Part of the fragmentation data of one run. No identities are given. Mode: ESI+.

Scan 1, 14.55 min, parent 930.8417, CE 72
strong (>30%): 309.1472 119.0857 109.0982 538.3478 111.0806 262.2472 254.8177 283.0490 883.3129 500.5965 316.2847 503.3259 163.0131 184.0708 394.4352 198.8617 222.0896 368.7139 502.3263 172.9281 153.0916 227.1231
medium (5-30%): 694.8224 906.3576 196.8635 257.2463 758.5630 484.2351

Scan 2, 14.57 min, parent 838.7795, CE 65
strong (>30%): 184.0719
medium (5-30%): 124.9992 135.1163 277.0377 322.3461 133.1026 195.1516 126.0015 282.2764 185.0785 422.6584 503.5038 162.9509
weak (<5%): 171.1151 386.6723 167.1071 312.7702 818.8264 431.1783 107.0864 125.0960 175.0509 467.0476 146.9840 228.1582 123.0748 332.7455 467.8834

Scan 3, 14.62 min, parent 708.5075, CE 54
strong (>30%): 439.2000 495.2623 383.1389 327.0749
medium (5-30%): 551.3155 184.0708 331.2163 420.6554 193.0851
weak (<5%): 251.0449 114.8900 292.2991 307.1020 215.0672 440.1994 256.8195 640.3519 170.1143 259.0703 471.7697 495.4267 254.8221

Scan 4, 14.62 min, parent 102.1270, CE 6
strong (>30%): 102.1269
weak (<5%): 102.0445

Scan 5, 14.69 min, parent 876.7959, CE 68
strong (>30%): 110.1028 263.1617 245.2259 343.1168 290.2185 206.0417 313.2693 455.7699 439.0755 163.0131 141.0535 107.0868 268.1054 244.0150 165.0876 184.0708 565.8654 219.9366 123.1151 487.2593
medium (5-30%): 415.1812 591.8971 575.3288 104.1059 542.3577 794.3010 513.9690 254.8234

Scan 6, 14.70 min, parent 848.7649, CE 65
strong (>30%): 146.9802 244.0099 129.0966 615.5748 253.0803 349.3153 512.3198 341.3578 531.3491 120.0878 240.9726 125.9993 184.0729 104.1060 267.1255 738.8472 455.0237 352.1417
medium (5-30%): 328.7590 368.7127 436.9539 661.2900 322.7338 123.1080 483.1428 183.1883 530.2496 722.6570

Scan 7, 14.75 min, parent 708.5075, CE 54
strong (>30%): 439.2002 495.2614 383.1367
medium (5-30%): 327.0756 264.1745 109.1001 187.1488 495.3031 250.2235 363.1672
weak (<5%): 570.3995 155.1039 171.1561 107.0843 679.5201 327.1325 198.1211 306.1937 292.2981 438.2143 184.0661 322.3022 189.0416 400.6729 125.0572 508.6529

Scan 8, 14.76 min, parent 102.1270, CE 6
strong (>30%): 102.1268
medium (5-30%): 101.0760
weak (<5%): 102.3722 101.7886 102.0876

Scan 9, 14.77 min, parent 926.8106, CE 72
strong (>30%): 151.1438 185.1538 224.0422 652.4808 280.9902 155.0816 271.0158 124.9987 184.0708 601.5112 254.8171 590.1792 125.0570 700.4642
medium (5-30%): 728.6503 352.6984 283.7524 517.8370 131.0827 452.8990 631.9874 271.0388

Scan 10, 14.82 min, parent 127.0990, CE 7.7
strong (>30%): 102.0446 110.0080 100.0283

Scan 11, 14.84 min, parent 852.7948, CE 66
strong (>30%): 184.0730 198.8574 121.1014 135.0398 264.2678 191.1787 185.0739 406.6672 382.6896 266.2504 423.7260
medium (5-30%): 265.2628 171.1106 244.0150 119.0813 125.0002 301.2808 147.1134 417.2412 418.6631 493.1349 327.9941 369.2125 209.1201 148.9673 151.1087 347.2577 611.0026

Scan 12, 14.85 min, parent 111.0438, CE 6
strong (>30%): 111.0436
weak (<5%): 111.0791 110.0698

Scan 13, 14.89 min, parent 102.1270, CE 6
strong (>30%): 102.1271
weak (<5%): 102.1467 102.3614

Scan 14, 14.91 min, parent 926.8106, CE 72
strong (>30%): 308.7576 242.0171 301.0744 526.3188 182.9465 526.2553 244.0258 403.1502 149.1315 278.9913 295.1644 502.4172 184.0717 235.0058 421.1205 643.1738 382.6964
medium (5-30%): 282.0894 880.3273 430.6856 487.3208

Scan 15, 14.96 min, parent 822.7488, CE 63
strong (>30%): 184.0734 124.9981 129.1065 209.1166 146.9763 121.0973 603.2488 147.1163 453.9541 252.7968
medium (5-30%): 221.0947 264.2656 111.0810 152.0574 376.7312 237.1119 215.1745 744.2612 252.2280 637.3041 279.1252 248.8039 555.0280 192.9886 368.7301 250.8020 166.0610 269.2414

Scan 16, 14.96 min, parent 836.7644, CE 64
strong (>30%): 184.0712
medium (5-30%): 146.9804 124.9993 312.7512 172.1017 261.1484 173.1017 105.0675 282.3108 146.0572 413.2962 354.9317
weak (<5%): 123.1151 264.2644 119.0819 478.3225 574.6560 264.7799 114.0921 111.1136 795.4891 274.1754 545.2218 196.8621 358.7079 444.2563 209.1131 189.0414

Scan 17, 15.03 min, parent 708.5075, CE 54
strong (>30%): 439.1980 495.2616 383.1389
medium (5-30%): 551.3276 327.0789 181.0846 440.2135 166.0634 307.1057 184.0709 234.8222 278.1195 366.1599 327.0402 161.0890 156.0546
weak (<5%): 251.0447 277.0866 254.8221 323.1086 326.9959 251.2213 260.1590 484.2428 240.1234 495.5118 508.8886 109.0632

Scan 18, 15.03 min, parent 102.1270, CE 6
strong (>30%): 102.1271
weak (<5%): 102.0914

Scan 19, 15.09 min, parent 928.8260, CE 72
strong (>30%): 227.1949 184.0709 120.0849 310.7594 124.9986 495.1477 185.0597 107.0839 113.0344 308.7490 506.3652 710.3775 219.1158 166.0572
medium (5-30%): 515.8889 291.2636 111.0800 400.7364 307.2638 422.6799 104.0208 292.2928 223.9351 255.2837 242.0171 604.4295 502.3272 293.2998

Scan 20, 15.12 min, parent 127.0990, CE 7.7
strong (>30%): 101.0376 111.0438

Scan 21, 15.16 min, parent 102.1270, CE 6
strong (>30%): 102.1267
weak (<5%): 102.0889 102.0621

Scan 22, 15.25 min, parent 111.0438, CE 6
strong (>30%): 111.0434
weak (<5%): 110.0581 111.0798 110.0333 111.1170

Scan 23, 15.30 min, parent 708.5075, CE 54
strong (>30%): 439.1984 495.2629 383.1358 327.0758
medium (5-30%): 551.3229 184.0715 251.0418 327.2409 296.3247 269.1858 363.1615 107.0734 306.7603 147.1153 174.1304 161.9788 169.0800 491.1493 124.0814 279.2816 153.1008 311.1281 384.1352 374.1400 440.2067
weak (<5%): 131.0829 266.2712 219.9414

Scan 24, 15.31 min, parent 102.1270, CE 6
strong (>30%): 102.1268
weak (<5%): 102.0903

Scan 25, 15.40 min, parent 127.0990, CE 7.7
strong (>30%): 115.0544

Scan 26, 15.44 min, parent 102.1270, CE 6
strong (>30%): 102.1271

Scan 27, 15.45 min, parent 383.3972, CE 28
strong (>30%): 183.1117 179.1785 149.1288 149.0608 110.0662 339.1864 350.2145 311.0788 148.9326 197.1328 294.0943 239.1061 270.1166 276.0962 236.1964
medium (5-30%): 123.1135 297.0635 354.1776 105.0782 159.0225

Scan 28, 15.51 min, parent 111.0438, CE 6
strong (>30%): 111.0438
medium (5-30%): 111.0808 110.0591
weak (<5%): 110.1028

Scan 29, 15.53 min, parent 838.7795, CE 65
strong (>30%): 184.0718
medium (5-30%): 124.9987 185.0770 146.9806 114.0918 136.1187 107.0840 129.0967 164.9173 389.1135 537.0013 255.2225 135.1166 310.7533
weak (<5%): 211.1072 404.7172 299.1319 310.0661 222.2198 339.8473 504.3421 359.1365 500.6040 295.0979 233.0695 324.8227 164.9933 537.6854

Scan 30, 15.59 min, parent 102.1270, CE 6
strong (>30%): 102.1268
weak (<5%): 102.0904 102.0516

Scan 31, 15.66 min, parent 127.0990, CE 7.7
strong (>30%): 126.0602 126.1264 126.0876
medium (5-30%): 127.0119

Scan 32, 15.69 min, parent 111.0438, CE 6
strong (>30%): 111.0438
weak (<5%): 111.0809 110.0588

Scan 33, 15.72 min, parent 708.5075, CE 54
strong (>30%): 439.2004 495.2594
medium (5-30%): 383.1374 327.0744 263.9927 161.1301 542.1685 309.3345 551.3278 189.1230 111.0405 251.0449 150.0130
weak (<5%): 210.1177 470.5690 623.5063 195.0647 135.1165 298.0847 227.1898 179.1408 362.9229 377.2109 495.7843 275.8596 437.1082 308.3513 300.7367

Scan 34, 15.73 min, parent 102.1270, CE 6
strong (>30%): 102.1266
weak (<5%): 102.0450

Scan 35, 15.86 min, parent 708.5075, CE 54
strong (>30%): 495.2633 439.2014 383.1369
medium (5-30%): 327.0764 131.0828 251.0436 551.3226 432.9300
weak (<5%): 161.0934 495.1477 596.2964 358.7869 105.1104 307.1165 430.2603 327.2280 705.3813 227.1954 327.9601 439.1551

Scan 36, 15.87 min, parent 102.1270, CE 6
strong (>30%): 102.1265
weak (<5%): 102.0903 102.0434

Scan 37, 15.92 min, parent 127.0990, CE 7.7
strong (>30%): 127.0158
medium (5-30%): 126.1264 126.0991 127.0742

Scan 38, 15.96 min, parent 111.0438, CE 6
strong (>30%): 111.0436
weak (<5%): 111.0814 111.0221 110.0579

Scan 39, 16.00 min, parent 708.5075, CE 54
strong (>30%): 439.2010 495.2616 383.1371
medium (5-30%): 327.0719 251.0452 184.0705 292.2994 199.1483 301.0770
weak (<5%): 135.0829 307.1090 551.3097 250.2452 368.2488 495.1709 526.2952 688.4577 119.0857

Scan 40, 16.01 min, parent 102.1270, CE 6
strong (>30%): 102.1270
weak (<5%): 101.1127 102.2520

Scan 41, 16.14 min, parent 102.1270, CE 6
strong (>30%): 102.1270
weak (<5%): 102.3579 102.3127

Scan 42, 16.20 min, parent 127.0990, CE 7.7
strong (>30%): 100.0378 111.0439

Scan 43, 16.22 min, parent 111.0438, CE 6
strong (>30%): 111.0436
weak (<5%): 111.0826

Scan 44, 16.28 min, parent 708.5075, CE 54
strong (>30%): 439.1997 495.2630
medium (5-30%): 383.1346 327.0753 147.1154 215.9210 306.1232 404.6751 124.1124
weak (<5%): 348.7472 251.0447 551.3297 201.1624 278.2822 248.2055 243.2151 138.9035 440.1994 134.0903 174.1855 184.0755 101.0794 242.0175 429.1220 149.0948 402.6812 319.1414 421.4264

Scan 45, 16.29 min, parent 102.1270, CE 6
strong (>30%): 102.1265
weak (<5%): 100.1118

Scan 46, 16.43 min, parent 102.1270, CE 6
strong (>30%): 102.1264
medium (5-30%): 102.0906
weak (<5%): 102.6117

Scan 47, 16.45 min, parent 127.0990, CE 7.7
strong (>30%): 102.0447 100.0352

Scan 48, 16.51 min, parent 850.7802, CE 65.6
strong (>30%): 119.0860 107.0798 184.0744 451.7470 254.8167 237.1441 236.9350 374.7330 302.7447 300.1628 612.4943 295.1049 601.2206 356.6791 295.1877
medium (5-30%): 676.9542 332.8413 438.7902 698.4736 197.0589 264.2644 111.0806 264.0606 282.2789 524.5310 361.0864 190.1162 104.1051

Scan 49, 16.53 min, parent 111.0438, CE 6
strong (>30%): 111.0439
medium (5-30%): 110.0564 111.0787
weak (<5%): 111.0924 110.9705

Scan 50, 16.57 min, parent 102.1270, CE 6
strong (>30%): 102.1267
weak (<5%): 101.0764

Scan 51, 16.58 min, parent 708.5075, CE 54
strong (>30%): 439.1990 495.2617 383.1391
medium (5-30%): 327.0773 282.2425 158.0802 551.3292 159.0973
weak (<5%): 101.0605 177.0516 251.0447 565.5176 266.1019 324.1432 283.2598 228.1588 505.2471 495.7325 223.0932 324.7328 705.4664

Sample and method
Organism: Homo sapiens
Acquired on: Agilent 6550 QTOF
Material: follicular fluid
Clinical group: unexplained infertility
Method: RPLC positive mode
Sample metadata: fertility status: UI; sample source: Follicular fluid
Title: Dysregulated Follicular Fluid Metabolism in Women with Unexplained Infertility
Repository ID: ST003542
